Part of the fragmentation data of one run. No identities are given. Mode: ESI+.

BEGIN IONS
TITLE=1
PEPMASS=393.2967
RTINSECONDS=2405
280.191 84
301.134 224
304.787 33
308.266 71
316.226 74
332.256 76
335.107 104
352.168 163
391.236 104
391.315 86
393.294 999
END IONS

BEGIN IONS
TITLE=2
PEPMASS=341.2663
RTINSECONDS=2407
95.053 13
105.062 20
131.129 22
260.147 50
265.134 42
287.254 41
301.138 51
302.131 74
304.343 49
304.785 18
305.018 20
305.214 11
327.694 13
335.739 27
336.987 8
338.114 34
339.279 88
341.263 999
END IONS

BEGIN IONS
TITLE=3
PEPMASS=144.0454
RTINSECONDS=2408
112.016 411
113.038 866
114.040 355
114.138 67
115.030 200
126.038 999
END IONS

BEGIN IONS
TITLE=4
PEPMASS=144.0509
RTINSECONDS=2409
96.866 51
113.023 999
115.112 35
121.976 31
126.027 138
END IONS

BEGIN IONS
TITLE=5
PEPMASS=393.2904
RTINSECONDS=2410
107.108 94
112.058 40
123.112 109
149.016 193
280.713 40
295.051 101
301.147 111
309.867 106
315.148 52
323.004 62
356.949 40
358.701 40
391.036 52
391.324 109
393.293 999
END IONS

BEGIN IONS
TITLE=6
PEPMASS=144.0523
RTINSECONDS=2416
93.050 169
99.022 189
112.016 542
113.028 999
115.053 229
121.959 229
126.031 204
END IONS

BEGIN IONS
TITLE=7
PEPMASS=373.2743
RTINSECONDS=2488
95.080 145
99.967 103
101.064 137
105.067 530
107.079 652
119.084 427
129.050 160
131.094 191
145.150 172
159.131 160
254.198 160
284.148 99
284.995 92
288.946 175
297.124 84
305.022 149
307.052 149
315.978 168
319.328 149
321.249 122
333.153 187
349.934 156
351.007 126
352.100 172
355.256 999
357.283 359
363.242 145
371.237 118
END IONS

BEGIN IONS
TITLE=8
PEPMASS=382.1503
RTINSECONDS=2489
92.058 614
102.127 701
103.047 473
105.061 421
113.059 228
119.916 982
124.018 438
134.050 719
177.983 438
229.889 246
251.113 579
266.227 280
270.873 579
280.019 316
285.172 806
289.284 280
291.191 456
292.118 684
305.211 543
321.190 526
324.033 999
354.170 684
363.320 736
364.296 701
380.231 526
380.325 614
END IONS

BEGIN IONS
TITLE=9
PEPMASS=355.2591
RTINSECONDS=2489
91.051 758
109.075 155
142.075 706
176.056 569
271.235 999
272.145 879
275.201 172
276.119 362
278.855 258
285.964 310
287.200 517
289.254 706
307.283 155
309.212 310
313.228 758
316.163 155
319.353 551
321.307 569
322.235 448
324.061 517
325.901 276
337.219 276
338.091 517
353.252 413
END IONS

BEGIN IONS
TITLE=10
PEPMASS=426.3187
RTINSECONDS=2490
110.095 158
149.012 158
159.163 49
256.950 158
272.170 153
273.974 94
285.085 193
290.212 114
292.055 361
311.386 45
330.008 168
333.910 168
353.242 89
354.979 89
355.264 999
356.723 69
357.255 153
364.717 84
365.195 153
365.962 64
367.024 134
373.256 79
373.749 109
374.127 54
382.136 262
386.237 173
387.019 143
392.335 134
END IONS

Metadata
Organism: Bacillus subtilis
Mass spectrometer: micrOTOF-Q II
Study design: Marine bacteria isolates were grown in A1 liquid medium and extracted with ethyl acetate for molecular networking. Isolates are annotated with insecticidal and cytotoxic activity and origin.
Method: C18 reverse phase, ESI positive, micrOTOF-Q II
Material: bacterial culture extract
Medium: A1 liquid medium
Extract: ethyl acetate
Insecticidal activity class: A
Project: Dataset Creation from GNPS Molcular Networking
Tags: Marine, Bacteria
